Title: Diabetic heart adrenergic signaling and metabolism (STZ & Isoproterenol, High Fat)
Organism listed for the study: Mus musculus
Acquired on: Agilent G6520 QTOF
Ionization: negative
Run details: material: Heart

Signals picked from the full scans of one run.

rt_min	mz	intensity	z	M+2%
26.68	643.363	2.0e3	-	-
26.68	260.920	1.6e3	-	-
26.68	791.387	1.3e3	1	87
26.70	407.281	3.9e3	-	-
26.70	487.285	3.6e3	-	-
26.70	210.933	3.6e3	-	-
26.70	581.367	2.3e3	-	-
26.70	275.221	1.5e3	-	-
26.71	489.283	2.3e3	-	-
26.71	591.337	1.9e3	-	-
26.71	463.277	1.7e3	-	-
26.73	309.103	1.8e3	-	-
26.73	242.179	1.6e3	-	-
26.73	475.301	1.5e3	-	-
26.73	463.282	1.4e3	-	-
26.75	390.255	1.7e3	-	-
26.75	435.282	1.7e3	-	-
26.78	289.059	9.1e3	1	12
26.78	157.124	3.9e3	-	-
26.80	325.034	1.0e4	1	49
26.80	230.987	1.5e3	-	-
26.80	403.012	1.5e3	1	-
26.81	211.081	4.7e4	1	6
26.81	93.036	3.2e4	1	-
26.81	271.102	1.6e4	1	6
26.81	59.016	1.5e4	-	-
26.81	679.218	2.4e3	1	49
26.81	393.033	1.9e3	-	-
26.81	563.119	1.7e3	1	51
26.81	429.009	1.4e3	-	-
26.88	335.902	1.4e3	-	-
26.89	171.139	3.2e3	1	-
26.89	280.985	1.8e3	-	-
26.91	399.054	1.9e3	-	-
26.91	280.982	1.9e3	-	-
26.93	116.963	1.9e3	-	-
26.94	248.975	5.2e3	-	-
26.96	330.981	2.7e3	-	-
27.01	285.099	1.5e4	1	10
27.01	380.978	4.8e3	-	-
27.01	444.973	2.1e3	-	-
27.01	345.106	2.1e3	-	-
27.01	337.899	1.3e3	-	-
27.06	430.975	5.1e3	1	-
27.06	1100.159	1.6e3	-	-
27.08	494.971	2.5e3	-	-
27.08	199.172	1.5e3	-	-
27.11	544.970	1.9e3	-	-
27.11	1100.411	1.4e3	-	-
27.13	480.973	3.1e3	-	-
27.14	522.111	1.3e3	-	-
27.18	519.111	6.9e3	1	50
27.19	530.968	1.6e3	-	-
27.21	265.149	1.2e4	1	-
27.21	1100.041	1.4e3	-	-
27.26	465.133	9.1e3	1	-
27.26	227.202	4.8e3	1	-
27.26	176.902	1.5e3	-	-
27.26	297.154	1.4e3	-	-
27.28	309.176	1.8e3	-	-
27.28	279.162	1.3e3	-	-
27.29	359.119	2.8e3	1	20
27.29	447.276	1.5e3	-	-
27.29	449.290	1.3e3	-	-
27.31	1100.167	1.4e3	-	-
27.34	311.168	4.3e3	1	-
27.34	241.218	3.5e3	1	-
27.34	543.101	3.3e3	1	34
27.36	467.143	1.4e3	-	-
27.38	421.228	1.3e4	1	-
27.38	466.155	2.3e3	-	-
27.38	427.140	2.1e3	1	-
27.38	579.078	1.3e3	1	58
27.39	405.157	6.8e4	1	12
27.39	441.134	5.6e4	1	45
27.39	293.180	6.4e3	1	-
27.39	445.132	2.7e3	1	-
27.39	289.060	1.4e3	1	-
27.39	545.105	1.3e3	1	-
27.46	325.185	5.9e3	1	7
27.49	255.234	2.2e4	1	-
27.49	337.206	1.9e3	-	-
27.51	307.196	2.1e3	-	-
27.51	381.232	1.3e3	-	-
27.54	281.250	1.3e3	-	-
27.56	339.201	2.5e3	-	-
27.56	263.008	1.7e3	-	-
27.59	195.907	1.8e3	-	-
27.62	269.249	2.0e3	-	-
27.66	321.212	1.5e3	-	-
27.67	959.975	1.4e3	-	-
27.67	321.208	1.3e3	-	-
27.67	247.046	1.3e3	-	-
27.74	176.898	1.8e3	-	-
27.82	479.177	3.5e3	1	19
27.82	515.153	2.9e3	1	47
27.86	272.884	4.2e3	-	-
27.87	283.265	1.6e4	1	3
28.09	325.027	1.3e3	-	-
28.17	263.007	2.4e3	-	-
28.27	247.048	1.3e3	-	-
28.34	211.079	1.5e3	-	-
28.37	959.974	1.6e3	-	-
28.40	391.290	6.4e3	1	-
28.42	635.210	9.6e3	1	58
28.44	367.244	1.9e3	1	-
28.45	599.233	8.7e3	1	28
28.45	116.962	1.7e3	-	-
28.50	331.269	1.0e4	1	-
28.50	196.906	1.3e3	-	-
28.54	288.911	2.0e3	-	-
28.54	176.898	1.9e3	-	-
28.57	234.924	1.7e3	-	-
28.59	176.901	1.6e3	-	-
28.65	275.108	1.3e3	-	-
28.67	257.925	2.0e3	-	-
28.79	659.201	1.4e3	-	-
28.80	247.047	1.3e3	-	-
28.83	603.962	1.2e3	-	-
28.92	233.046	1.5e3	-	-
29.08	259.923	1.4e3	-	-
29.10	211.079	1.7e3	-	-
29.20	257.925	1.8e3	-	-
29.25	330.923	1.3e3	-	-
29.27	248.972	1.3e3	-	-
29.32	330.292	1.7e3	-	-
29.37	389.310	4.1e3	-	-
29.40	329.289	5.5e3	-	-
29.42	959.976	1.5e3	-	-
29.43	390.310	1.3e3	-	-
29.51	380.977	1.3e3	-	-
29.71	422.231	1.2e3	-	-
29.95	829.286	1.5e3	1	-
29.96	233.044	1.5e3	-	-
29.98	793.310	1.8e3	1	39
30.11	210.932	1.4e3	-	-
30.18	233.924	1.4e3	-	-
30.18	289.060	1.4e3	-	-
30.24	288.911	1.3e3	-	-
30.33	699.496	1.8e3	-	-
30.33	247.049	1.5e3	-	-
30.36	257.926	1.8e3	-	-
30.39	248.974	1.6e3	-	-
30.48	232.999	1.4e3	-	-
30.49	176.899	1.8e3	-	-
30.53	263.007	1.4e3	-	-
30.64	336.899	2.0e3	1	34
30.64	233.045	1.8e3	-	-
30.66	289.059	1.3e3	-	-
30.71	291.089	1.4e3	-	-
30.73	263.004	1.3e3	-	-
30.86	272.884	2.7e3	-	-
30.92	259.923	1.2e3	-	-
30.94	257.928	1.5e3	-	-
30.97	275.108	1.3e3	-	-
31.02	136.892	1.5e3	-	-
31.16	289.060	1.3e3	-	-
31.39	176.900	1.6e3	-	-
31.39	233.046	1.5e3	-	-
31.49	247.048	1.6e3	-	-
31.74	233.001	1.5e3	-	-
31.79	263.008	1.3e3	-	-
31.89	289.061	1.4e3	-	-
32.13	247.050	1.5e3	-	-
32.13	233.042	1.3e3	-	-
32.22	257.925	1.4e3	-	-
32.32	208.072	1.3e3	-	-
32.35	233.045	1.5e3	-	-
32.37	289.058	1.3e3	-	-
32.42	176.898	1.9e3	-	-
32.52	232.999	1.4e3	-	-
32.55	257.927	1.4e3	-	-
32.62	195.907	1.5e3	-	-
32.70	285.100	1.4e3	-	-
32.85	289.060	1.4e3	-	-
32.90	233.044	1.4e3	-	-
32.95	443.132	1.3e3	1	-
33.01	248.974	1.3e3	-	-
33.10	116.962	1.7e3	-	-
33.16	233.001	1.6e3	-	-
33.25	247.045	1.4e3	-	-
33.49	233.045	1.5e3	-	-
33.51	289.059	1.3e3	-	-
33.54	176.897	1.5e3	-	-
33.56	248.974	1.4e3	-	-
33.74	247.047	1.5e3	-	-
33.74	136.936	1.4e3	-	-
33.78	116.961	1.3e3	-	-
33.88	285.100	1.3e3	-	-
33.94	247.046	1.3e3	-	-
34.02	233.047	1.4e3	-	-
34.07	136.935	1.5e3	-	-
34.07	286.914	1.3e3	-	-
34.09	289.060	1.5e3	-	-
34.14	247.049	1.4e3	-	-
34.14	176.899	1.3e3	-	-
34.17	233.043	1.3e3	-	-
34.26	247.047	1.4e3	-	-
34.41	176.896	1.4e3	-	-
34.56	443.134	1.4e3	-	-
